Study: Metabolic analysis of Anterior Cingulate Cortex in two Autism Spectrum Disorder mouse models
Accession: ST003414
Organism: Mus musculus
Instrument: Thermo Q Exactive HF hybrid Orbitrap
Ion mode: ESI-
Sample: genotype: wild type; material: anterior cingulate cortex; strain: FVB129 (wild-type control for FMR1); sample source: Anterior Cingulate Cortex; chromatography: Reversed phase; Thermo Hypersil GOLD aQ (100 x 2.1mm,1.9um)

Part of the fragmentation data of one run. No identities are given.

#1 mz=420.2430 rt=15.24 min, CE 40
[[284.2672,47.7]; [283.0269,41.4]; [176.0209,100.0]; [132.0137,46.2]]

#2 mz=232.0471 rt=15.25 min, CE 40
[[232.0474,100.0]; [198.1458,6.7]; [143.9256,8.0]; [101.1401,8.6]; [80.9680,6.9]; [59.0140,18.5]]

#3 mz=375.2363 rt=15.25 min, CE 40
[[302.3112,6.6]; [302.2785,12.2]; [203.8715,4.8]; [159.0215,4.9]; [131.0140,100.0]; [130.0175,19.5]; [129.0210,14.7]; [119.1144,5.1]]

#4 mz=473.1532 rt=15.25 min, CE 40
[[473.1537,100.0]; [455.1442,14.8]; [434.0836,9.0]; [423.1137,15.1]; [389.6951,8.9]; [302.3024,10.4]; [270.9249,15.7]; [228.9302,30.3]; [66.0758,9.7]; [65.9874,8.0]; [63.0634,8.3]]

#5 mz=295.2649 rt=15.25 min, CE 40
[[295.2646,100.0]; [224.0522,1.2]]

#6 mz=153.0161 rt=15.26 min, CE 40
[[153.0162,19.6]; [134.0084,6.2]; [133.0097,100.0]; [96.9702,4.5]; [78.9593,48.7]]

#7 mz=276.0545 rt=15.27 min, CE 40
[[276.0548,64.1]; [232.0463,29.5]; [153.8182,20.2]; [145.0291,42.3]; [144.0334,35.1]; [131.0142,87.1]; [130.0177,100.0]; [59.9787,21.3]]

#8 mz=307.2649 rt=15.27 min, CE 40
[[307.2647,100.0]; [59.0140,0.7]]

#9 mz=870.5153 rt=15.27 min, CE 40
[[796.5797,42.7]; [414.1187,28.1]; [354.0368,28.8]; [305.2484,79.8]; [302.2980,70.8]; [283.2657,74.9]; [152.9966,34.3]; [78.9593,100.0]]

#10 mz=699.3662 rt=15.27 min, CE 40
[[699.3633,100.0]; [639.3998,28.1]; [455.1456,29.8]; [395.1759,37.2]; [302.2865,31.3]; [241.8794,13.2]; [152.9958,14.5]; [129.0300,13.0]; [101.0249,14.9]; [78.9593,32.2]]

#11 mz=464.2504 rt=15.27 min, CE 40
[[446.2352,64.4]; [392.0997,22.9]; [386.7754,25.5]; [302.2804,31.3]; [220.0279,36.5]; [101.1340,23.5]; [78.9591,100.0]]

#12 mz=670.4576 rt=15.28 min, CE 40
[[670.4543,100.0]; [331.2004,22.9]; [324.7541,24.0]; [324.1751,26.1]; [89.9255,20.7]; [78.9594,25.4]; [57.9796,22.8]]

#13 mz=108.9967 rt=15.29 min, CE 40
[[108.9963,28.7]; [101.1356,3.6]; [94.9807,27.3]; [90.9858,4.0]; [76.9703,100.0]; [60.9752,5.4]]

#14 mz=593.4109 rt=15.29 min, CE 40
[[200.2062,87.0]; [125.8486,100.0]; [118.1205,97.2]; [68.1002,90.0]; [51.0430,89.5]]

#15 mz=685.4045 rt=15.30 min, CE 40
[[625.3824,52.2]; [609.3405,3.0]; [459.1349,5.9]; [452.1050,3.1]; [441.1239,8.3]; [423.1163,6.5]; [381.1601,100.0]; [365.1273,8.3]; [363.1506,38.7]; [347.1189,3.3]; [329.7459,3.1]; [302.3012,4.9]; [210.9567,7.0]; [173.8276,3.1]; [78.9588,3.5]; [54.9590,3.3]]

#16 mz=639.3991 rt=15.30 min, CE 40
[[639.4006,30.7]; [581.7258,3.3]; [575.1398,3.3]; [395.2346,5.4]; [395.1756,100.0]; [381.1599,4.2]; [379.1435,6.2]; [363.1487,35.5]; [302.2895,13.1]; [224.9718,3.6]; [218.7729,3.3]; [152.9969,3.3]]

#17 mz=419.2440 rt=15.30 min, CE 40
[[384.8738,35.2]; [302.3127,40.7]; [302.2794,62.7]; [283.2657,100.0]; [255.7432,31.6]; [175.0225,50.1]; [140.9952,30.4]; [131.0145,56.8]; [95.1193,34.0]; [78.9590,31.5]; [70.9414,29.0]]

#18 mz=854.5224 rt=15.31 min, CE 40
[[854.5154,90.1]; [567.1221,27.2]; [371.3031,28.8]; [302.2828,92.1]; [283.2650,61.3]; [152.9966,50.3]; [78.9592,100.0]]

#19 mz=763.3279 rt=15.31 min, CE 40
[[666.9426,17.4]; [519.1018,39.5]; [501.0928,49.8]; [409.1589,12.8]; [274.8815,100.0]; [265.9636,11.2]; [217.8019,10.5]; [207.1550,11.1]; [93.0035,11.4]; [78.9594,19.5]]

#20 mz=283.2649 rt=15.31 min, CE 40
[[283.3560,0.8]; [283.3421,0.5]; [283.2649,100.0]; [283.1902,1.2]]

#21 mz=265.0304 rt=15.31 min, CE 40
[[265.0306,23.3]; [247.0225,9.2]; [221.0252,25.0]; [172.9542,8.7]; [140.0459,8.4]; [133.0095,100.0]; [131.0137,17.0]; [129.9144,10.1]; [96.9605,13.7]; [59.0141,9.3]]

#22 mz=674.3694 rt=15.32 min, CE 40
[[587.3350,36.1]; [437.2682,73.4]; [419.2576,41.9]; [334.6769,14.8]; [302.3091,49.0]; [302.2666,21.3]; [283.2650,75.3]; [152.9965,100.0]; [107.9094,15.4]; [78.9592,75.3]]

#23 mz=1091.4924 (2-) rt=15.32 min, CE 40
[[1893.8636,24.2]; [1155.7994,11.6]; [1091.4900,100.0]; [956.1725,9.9]; [517.1805,10.9]; [392.8253,9.5]; [347.0049,9.6]; [302.2953,25.4]; [290.0882,66.2]; [208.6415,10.7]]

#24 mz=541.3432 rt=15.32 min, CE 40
[[541.3412,100.0]; [302.3200,10.4]; [302.2830,22.9]; [96.9605,42.6]; [67.0046,9.1]]

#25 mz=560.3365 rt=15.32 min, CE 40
[[560.3327,42.3]; [302.3129,59.4]; [302.2704,59.3]; [283.2654,100.0]; [258.8866,29.8]; [175.0440,26.8]; [78.9593,38.6]; [61.8901,22.3]]

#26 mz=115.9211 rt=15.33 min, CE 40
[[115.9210,100.0]; [99.9261,40.2]]

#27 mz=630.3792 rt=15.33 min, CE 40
[[630.3788,36.8]; [480.3148,61.8]; [309.9440,11.2]; [283.2660,77.3]; [158.9268,13.4]; [123.0822,100.0]; [78.9595,33.6]; [67.9934,11.0]]

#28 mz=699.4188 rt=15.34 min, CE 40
[[455.1385,50.8]; [395.1754,100.0]; [302.3163,68.3]; [302.2766,91.5]; [199.0916,30.1]; [78.9595,52.2]]

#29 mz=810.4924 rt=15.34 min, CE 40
[[810.4969,100.0]; [728.4937,30.5]; [491.0046,24.5]; [485.0099,23.7]; [426.7605,31.0]; [375.2195,31.4]; [355.6806,30.7]; [327.2345,34.2]; [314.8303,27.4]; [313.9026,25.5]; [303.2336,67.7]; [283.2653,50.0]; [274.9105,28.4]; [255.2320,37.0]; [152.9963,59.1]; [78.9594,94.8]; [73.0740,26.6]]

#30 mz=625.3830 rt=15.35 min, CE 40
[[625.3829,22.5]; [565.5383,3.4]; [381.1602,100.0]; [365.1289,6.7]; [363.1496,33.2]; [210.9565,7.0]]

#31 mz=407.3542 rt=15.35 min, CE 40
[[407.3538,100.0]; [302.2817,4.4]; [197.8484,1.3]; [98.8990,1.3]]

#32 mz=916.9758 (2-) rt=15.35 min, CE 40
[[1544.8542,14.1]; [1543.8606,10.9]; [1542.8549,18.1]; [916.9730,100.0]; [886.6288,2.7]; [842.5459,4.2]; [830.4940,2.7]; [829.4780,7.4]; [581.1856,3.5]; [396.3157,2.4]; [390.0229,2.7]; [383.9201,2.3]; [308.2963,2.5]; [299.3985,3.2]; [290.0894,36.8]; [283.2654,12.9]; [255.2341,2.3]; [170.0459,3.0]; [156.2148,2.1]; [154.0514,7.2]; [152.9959,11.7]; [142.0509,5.0]; [127.1978,2.4]; [126.0558,6.6]]

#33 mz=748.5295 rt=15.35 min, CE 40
[[748.5248,74.6]; [557.0093,16.0]; [315.8912,15.7]; [303.2323,100.0]; [283.2659,15.9]; [282.2522,15.9]; [281.2511,49.1]; [266.1978,15.7]; [255.2341,31.4]; [152.9967,24.8]; [78.9593,63.7]]

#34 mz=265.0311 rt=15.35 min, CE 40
[[265.0314,41.6]; [232.8769,12.9]; [221.0225,25.0]; [133.0097,100.0]; [131.0142,20.4]; [118.8558,9.3]; [96.9605,27.0]; [59.0141,10.9]]

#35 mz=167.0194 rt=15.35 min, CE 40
[[153.0039,30.3]; [147.0251,100.0]; [134.9932,28.8]; [129.9612,17.9]; [101.1395,17.5]]

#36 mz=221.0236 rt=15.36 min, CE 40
[[221.0238,100.0]; [208.1510,2.0]; [121.7796,2.1]; [89.0025,11.5]; [73.7658,2.1]; [65.5061,1.9]]

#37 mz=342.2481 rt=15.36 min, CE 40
[[302.3000,49.5]; [301.9931,32.0]; [254.2223,31.0]; [177.9035,100.0]; [176.8953,34.6]; [174.9524,31.7]; [129.9114,35.7]; [99.9261,52.8]; [73.0747,28.9]]

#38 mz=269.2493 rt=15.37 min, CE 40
[[269.2487,100.0]; [122.9731,5.6]]

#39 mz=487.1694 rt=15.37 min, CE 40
[[487.1685,100.0]; [455.1420,14.8]; [451.2184,10.5]; [446.9402,11.8]; [368.3185,10.9]; [302.3150,21.1]; [302.2751,21.1]; [284.9396,14.7]; [276.8149,9.2]; [242.9474,15.1]; [228.9313,12.2]; [215.1321,9.5]; [158.0153,10.1]]

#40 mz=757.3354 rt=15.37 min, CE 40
[[598.5156,14.9]; [546.4072,13.7]; [302.3050,24.8]; [248.7930,13.4]; [187.0585,14.0]; [130.9446,31.2]; [115.9208,100.0]; [111.0281,13.8]; [78.9594,17.0]]
